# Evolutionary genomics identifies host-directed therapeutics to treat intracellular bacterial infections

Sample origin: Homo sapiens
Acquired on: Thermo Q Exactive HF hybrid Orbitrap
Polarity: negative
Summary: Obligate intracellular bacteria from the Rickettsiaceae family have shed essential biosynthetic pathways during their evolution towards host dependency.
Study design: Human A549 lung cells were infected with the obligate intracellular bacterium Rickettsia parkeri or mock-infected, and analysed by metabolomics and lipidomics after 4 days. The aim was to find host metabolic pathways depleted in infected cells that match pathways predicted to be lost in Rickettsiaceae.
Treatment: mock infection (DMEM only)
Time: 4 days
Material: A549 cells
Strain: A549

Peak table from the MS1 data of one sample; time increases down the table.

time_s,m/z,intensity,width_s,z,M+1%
471,698.587,1.7e6,4,-,-
471,954.722,1.4e6,5,-,-
471,776.603,1.3e6,4,1,46
471,736.610,3.4e5,4,1,61
471,1036.770,3.0e5,15,-,-
471,763.620,3.0e5,2,-,-
471,787.435,2.7e5,4,-,-
471,359.154,2.2e5,13,-,-
471,1120.862,3.3e5,5,1,65
471,701.588,2.7e5,4,-,-
471,221.927,2.3e5,6,-,-
471,853.697,2.2e5,6,-,-
472,829.687,5.0e5,6,-,-
472,950.707,3.6e5,5,-,-
472,785.627,3.6e5,12,-,-
472,918.693,2.3e5,5,-,-
472,939.699,2.1e5,5,-,-
472,850.633,8.0e5,6,-,-
472,352.213,3.9e5,19,-,-
472,639.557,2.1e5,7,-,-
472,958.723,2.1e5,4,1,64
472,465.326,2.0e5,34,-,-
472,807.426,2.0e5,4,-,-
472,743.660,1.8e5,6,-,-
473,940.670,1.7e6,4,1,52
473,301.790,6.7e5,5,-,-
473,927.684,4.7e5,12,-,-
473,221.676,4.2e5,6,2,21
473,984.680,2.6e5,6,-,-
473,683.568,1.9e5,6,-,-
473,869.685,1.6e6,6,1,48
473,900.677,8.5e5,6,1,66
473,966.693,5.2e5,4,1,67
473,866.662,4.1e5,5,-,-
473,221.683,3.3e5,6,-,-
473,771.646,2.8e5,8,-,-
473,876.690,2.5e5,4,-,-
473,937.706,2.3e5,9,-,-
473,222.426,2.2e5,4,-,-
473,641.536,2.2e5,5,-,-
473,766.669,2.2e5,3,-,-
473,221.933,1.9e5,6,-,-
473,1051.710,1.9e5,6,-,-
473,986.662,1.2e6,4,1,65
473,742.658,3.7e5,5,-,-
473,851.637,3.5e5,7,-,-
473,1110.950,2.8e5,6,1,81
473,222.419,2.4e5,4,-,-
473,1082.919,2.3e5,6,-,-
473,951.709,2.1e5,4,-,-
473,944.708,2.0e5,7,-,-
474,954.686,1.7e6,4,1,65
474,971.672,4.1e5,4,1,48
474,655.553,4.0e5,5,1,53
474,477.468,2.7e5,5,-,-
474,874.637,2.7e5,3,-,-
474,908.683,2.5e5,4,1,51
474,885.666,2.4e5,7,-,-
474,662.440,2.3e5,4,-,-
474,778.614,4.4e5,5,1,50
474,938.695,3.1e5,6,-,-
474,1036.691,2.5e5,5,1,78
475,745.633,1.2e6,5,-,-
475,1050.707,3.8e5,4,-,-
475,223.028,2.9e5,5,-,-
475,445.260,2.1e5,8,-,-
475,824.620,7.4e5,7,1,58
475,808.624,6.2e5,16,1,58
475,780.571,5.6e5,14,1,67
475,981.731,2.2e5,3,-,-
475,861.685,1.9e5,2,-,-
476,822.618,6.1e5,6,-,-
476,708.529,4.4e5,6,-,-
476,1208.826,2.0e5,5,1,86
476,721.613,1.0e6,4,-,-
476,697.611,8.0e5,4,1,28
476,1035.766,5.2e5,14,-,-
476,671.596,3.1e5,4,-,-
476,931.674,2.7e5,11,-,-
476,561.304,2.5e5,7,-,-
476,702.568,1.9e5,6,-,-
476,957.694,1.9e5,6,-,-
477,667.553,1.5e6,6,1,34
477,695.597,1.2e6,5,1,43
477,684.543,1.1e6,4,1,47
477,657.524,8.0e5,4,1,49
477,940.705,7.6e5,16,-,-
477,664.554,6.4e5,6,1,42
477,722.559,3.2e5,4,-,-
477,996.690,2.9e5,10,1,84
477,1010.705,2.8e5,9,-,-
477,724.604,2.6e5,4,-,-
477,586.328,2.3e5,11,-,-
477,751.622,9.4e5,5,1,56
477,719.585,7.1e5,5,1,42
477,710.560,5.5e5,6,1,60
477,683.540,3.1e5,5,-,-
477,1061.781,3.2e5,12,-,-
478,888.671,4.6e5,6,-,-
478,776.604,3.5e5,4,-,-
478,641.585,2.2e5,6,-,-
478,708.616,9.6e5,7,-,-
479,908.638,7.7e5,6,1,56
479,978.723,4.1e5,6,1,71
479,691.574,3.5e5,8,-,-
479,901.743,3.5e5,4,1,66
479,964.708,3.3e5,5,-,-
479,741.637,2.4e5,4,-,-
479,662.610,1.7e6,6,-,-
479,806.598,1.3e6,7,1,67
479,899.693,1.3e6,7,1,59
479,898.732,5.9e5,5,-,-
479,747.626,4.1e5,6,-,-
479,664.617,3.4e5,3,-,-
479,884.714,3.2e5,5,-,-
479,732.630,1.9e5,4,-,-
480,624.595,3.7e5,5,1,47
480,879.704,3.7e5,7,1,53
480,788.640,3.6e5,7,1,68
480,1087.790,3.3e5,7,-,-
480,894.620,3.3e5,7,-,-
480,796.624,2.7e5,8,-,-
480,706.578,2.1e5,4,-,-
480,737.651,2.0e5,4,-,-
480,944.717,2.0e5,8,-,-
480,713.574,1.8e5,4,-,-
480,1085.780,7.3e5,7,-,-
480,393.295,2.9e5,8,-,-
480,1062.784,2.8e5,11,-,-
480,728.540,2.2e5,5,-,-
480,1354.257,2.1e5,4,-,-
480,1330.213,2.0e5,4,-,-
480,778.658,2.0e5,8,-,-
480,1332.216,1.9e5,3,-,-
481,882.705,1.6e6,6,1,68
481,760.609,1.5e6,6,1,54
481,802.626,1.1e6,7,1,26
481,638.611,7.2e5,5,1,39
481,836.697,4.9e5,4,1,55
481,770.608,4.6e5,8,1,51
481,1474.255,4.2e5,4,1,89
481,1341.887,2.1e5,10,-,-
481,958.791,2.1e5,4,-,-
481,771.368,2.0e5,5,-,-
481,780.394,1.7e6,5,1,39
481,693.571,1.5e6,8,1,47
481,736.647,4.6e5,4,-,-
481,772.363,3.9e5,4,-,-
481,1448.239,3.5e5,5,1,95
481,387.275,3.1e5,4,-,-
481,925.680,2.8e5,6,-,-
481,878.699,2.8e5,5,-,-
481,940.799,2.7e5,6,1,83
481,748.630,2.5e5,4,-,-
481,958.733,2.1e5,5,-,-
481,699.498,2.0e5,52,-,-
481,777.394,5.7e5,5,1,41
481,1086.784,4.7e5,7,-,-
481,894.372,4.4e5,7,-,-
481,943.714,3.6e5,7,-,-
481,1499.259,3.3e5,4,-,-
481,764.642,2.4e5,7,-,-
481,801.684,2.2e5,6,-,-
481,1331.217,2.2e5,4,-,-
481,1498.252,2.0e5,3,-,-
481,818.421,2.0e5,4,-,-
481,912.769,1.9e5,6,-,-
482,885.436,2.7e5,6,-,-
482,882.462,2.4e5,4,-,-
482,1518.325,2.1e5,3,-,-
482,708.587,8.4e5,8,-,-
482,770.365,5.8e5,6,-,-
482,720.616,3.7e5,6,-,-
482,774.625,3.0e5,5,-,-
482,787.634,2.8e5,7,-,-
483,673.626,1.8e6,5,1,46
483,301.789,8.7e5,5,-,-
483,690.572,8.0e5,8,-,-
483,894.717,5.9e5,6,-,-
483,957.728,3.6e5,3,-,-
483,834.640,3.4e5,4,-,-
483,1020.696,3.0e5,6,-,-
483,895.375,2.8e5,5,-,-
483,972.809,2.3e5,5,-,-
483,845.612,2.1e5,12,-,-
483,391.304,2.0e5,4,-,-
483,924.674,5.6e5,5,-,-
483,738.628,3.1e5,10,-,-
483,970.669,2.7e5,8,-,-
483,1111.796,2.5e5,9,1,71
483,544.441,2.2e5,4,-,-
483,735.596,2.1e5,5,-,-
483,782.399,1.9e5,4,-,-
484,620.599,1.3e6,5,1,50
484,1034.711,3.2e5,5,1,68
484,971.671,2.7e5,6,-,-
484,895.716,2.8e5,6,-,-
485,932.638,5.5e5,5,1,50
485,734.595,4.9e5,7,-,-
485,712.642,3.6e5,4,-,-
485,704.633,7.5e5,5,1,40
485,745.633,2.8e5,6,-,-
485,807.426,2.6e5,4,-,-
485,764.604,2.4e5,5,-,-
485,664.628,1.5e6,5,1,50
485,669.610,2.0e5,7,-,-
486,985.749,3.7e5,8,1,77
486,640.582,2.1e5,4,-,-
486,714.650,1.9e5,5,-,-
486,718.637,1.3e6,7,1,71
486,890.696,4.0e5,5,1,78
486,672.631,2.4e5,6,-,-
487,912.709,9.6e5,7,-,-
487,708.608,9.5e5,4,-,-
487,756.664,4.4e5,5,1,51
487,956.717,3.8e5,6,-,-
487,813.683,2.7e5,7,1,50
487,898.693,6.2e5,7,-,-
488,969.729,6.4e5,5,1,57
488,924.714,2.0e5,7,1,89
488,1037.716,1.8e5,4,-,-
488,807.601,8.3e5,5,1,27
488,882.623,6.0e5,6,1,56
488,942.719,5.3e5,6,-,-
488,872.678,5.2e5,5,-,-
489,1011.765,1.6e6,8,1,64
489,868.606,2.9e5,6,1,42
489,980.737,2.8e5,7,1,62
489,938.724,2.1e5,5,-,-
489,731.655,8.4e5,6,-,-
489,710.558,2.5e5,9,-,-
490,739.622,1.1e6,5,1,43
490,690.624,5.8e5,2,-,-
490,968.700,3.0e5,6,-,-
490,883.703,2.3e5,5,-,-
490,886.698,1.6e6,11,-,-
491,982.717,4.9e5,6,1,62
491,903.687,1.5e6,5,1,56
491,1037.781,1.3e6,10,1,76
491,840.693,1.1e6,5,1,49
491,876.669,9.6e5,5,1,58
491,862.693,9.3e5,5,1,46
491,633.344,2.5e5,18,-,-
492,848.677,6.5e5,7,1,52
492,559.348,2.2e5,15,-,-
492,917.737,3.0e5,5,1,59
493,914.725,8.8e5,8,1,63
493,879.672,2.4e5,6,1,44
493,808.624,4.4e5,6,1,63
493,970.711,3.3e5,7,1,64
493,960.745,6.8e5,6,1,63
493,508.350,6.0e5,34,1,38
493,472.240,1.9e5,11,-,-
493,926.726,1.8e5,9,1,72
494,874.691,1.5e6,7,-,-
494,1222.842,3.2e5,5,1,73
494,395.266,2.1e5,14,-,-
494,684.606,4.5e5,3,-,-
494,832.615,3.6e5,5,-,-
494,1039.788,3.4e5,10,-,-
495,708.608,7.7e5,5,-,-
495,737.633,5.6e5,5,-,-
495,956.694,3.0e5,6,1,62
495,987.763,1.9e5,6,-,-
495,875.695,1.2e6,7,1,36
495,733.601,7.4e5,5,1,60
495,736.577,4.1e5,5,1,46
495,709.649,4.0e5,11,1,17
495,1339.869,3.5e5,5,1,83
496,685.614,1.5e6,5,1,48
496,872.724,7.4e5,6,-,-
496,716.585,3.4e5,5,1,42
496,683.640,2.8e5,5,-,-
496,833.617,2.2e5,6,-,-
496,858.704,3.8e5,6,-,-
496,1064.800,3.4e5,12,-,-
496,872.640,2.6e5,32,-,-
497,719.585,6.1e5,5,1,52
497,668.622,4.4e5,4,1,45
497,756.662,4.1e5,6,-,-
497,658.593,3.5e5,5,1,46
497,689.574,2.8e5,5,-,-
497,715.638,2.8e5,6,1,57
497,867.631,2.6e5,6,-,-
497,759.615,2.2e5,10,-,-
497,646.615,5.4e5,6,1,47
497,840.651,5.1e5,7,1,67
498,724.629,1.4e6,2,-,-
498,689.621,1.3e6,5,1,38
498,730.641,1.2e6,9,1,40
498,806.598,8.7e5,5,1,63
498,755.651,5.8e5,5,-,-
498,760.610,5.8e5,6,1,44
498,866.627,4.8e5,6,-,-
498,1063.797,4.6e5,12,-,-
498,980.734,4.2e5,5,-,-
498,702.618,2.9e5,2,-,-
498,739.622,6.0e5,5,1,62
499,752.677,2.2e5,7,1,38
499,892.643,1.8e5,6,-,-
499,1365.884,1.1e6,6,1,88
499,696.608,8.8e5,5,-,-
499,726.619,4.8e5,6,-,-
499,966.720,3.8e5,7,1,60
499,981.738,2.6e5,6,-,-
499,820.611,2.4e5,4,-,-
499,1087.797,2.4e5,6,1,46
500,814.635,1.1e6,7,1,52
500,671.446,4.9e5,5,2,98
500,703.638,4.2e5,5,-,-
500,836.656,3.5e5,8,-,-
500,301.788,3.2e5,3,-,-
500,887.693,6.9e5,4,-,-
500,1393.915,6.5e5,11,1,82
500,678.623,4.5e5,3,-,-
500,860.675,3.6e5,6,-,-
500,744.664,2.8e5,6,1,51
500,660.631,2.8e5,5,-,-
500,774.627,2.6e5,6,1,52
501,750.667,9.3e5,5,1,60
501,736.649,5.0e5,4,-,-
501,864.650,4.5e5,5,1,53
501,699.617,1.0e6,6,-,-
501,690.642,5.5e5,5,-,-
501,804.642,5.4e5,7,1,60
501,673.593,3.6e5,6,-,-
501,837.659,2.0e5,6,-,-
501,825.613,1.2e6,6,-,-
501,870.706,9.1e5,5,1,58
501,748.609,4.2e5,6,-,-
501,713.644,3.4e5,6,-,-
501,861.680,2.3e5,6,1,66
501,674.486,2.2e5,8,-,-
502,677.621,1.4e6,6,-,-
502,806.652,1.1e6,5,1,41
502,301.794,6.0e5,4,-,-
502,792.636,5.8e5,5,1,48
502,765.638,4.0e5,5,1,44
502,704.657,2.6e5,6,1,58
502,776.641,2.3e5,5,-,-
502,778.620,1.7e6,6,1,54
502,718.648,9.0e5,5,1,49
502,794.599,6.5e5,6,1,62
502,661.627,2.9e5,7,-,-
502,746.551,2.5e5,5,-,-
502,744.553,2.4e5,7,-,-
502,796.669,2.2e5,5,1,69
503,634.615,8.5e5,5,1,44
503,740.642,3.9e5,4,1,45
503,738.625,3.2e5,6,-,-
503,913.704,2.7e5,13,-,-
503,958.809,2.6e5,4,1,61
503,752.643,2.2e5,5,-,-
503,782.652,4.0e5,5,1,46
503,756.637,2.1e5,4,-,-
504,301.786,3.2e5,5,-,-
504,788.649,2.6e5,8,1,68
505,678.644,9.5e5,5,1,54
505,1419.930,4.4e5,12,1,86
505,827.697,2.3e5,6,1,69
505,1391.900,7.6e5,7,1,73
505,1024.722,5.3e5,7,-,-
505,684.457,3.6e5,7,2,105
505,676.626,3.3e5,5,-,-
505,968.736,2.8e5,12,-,-
505,904.706,1.4e6,5,1,56
505,662.609,1.9e5,5,1,62
506,983.747,6.6e5,6,1,60
506,1038.736,5.8e5,6,1,59
506,787.640,4.9e5,12,-,-
506,982.754,3.5e5,10,-,-
506,877.699,2.1e5,6,-,-
506,1373.930,1.9e5,6,-,-
506,969.730,7.3e5,5,1,51
506,939.720,4.7e5,6,1,59
506,959.702,4.1e5,7,1,65
506,1025.725,4.0e5,7,-,-
506,679.601,2.6e5,4,-,-
507,758.445,2.8e5,5,1,34
507,878.665,5.5e5,6,1,50
507,696.609,4.5e5,5,-,-
508,818.467,2.8e5,4,1,51
508,832.483,2.5e5,5,1,60
509,1004.771,7.3e5,5,1,60
509,1012.722,3.8e5,13,1,61
509,835.457,3.3e5,5,1,40
509,933.687,3.2e5,11,1,61
509,954.758,2.9e5,6,1,70
509,703.638,1.8e5,5,-,-
509,998.704,3.6e5,13,1,75
509,1331.903,3.2e5,6,-,-
509,598.517,2.6e5,15,-,-
509,981.781,2.5e5,6,-,-
509,1015.694,1.9e5,8,1,53
509,726.618,4.8e5,6,-,-
510,854.710,9.5e5,5,1,56
510,996.735,5.1e5,5,1,63
510,725.638,2.5e5,9,-,-
510,1030.787,2.3e5,6,1,84
510,890.688,1.6e6,6,1,63
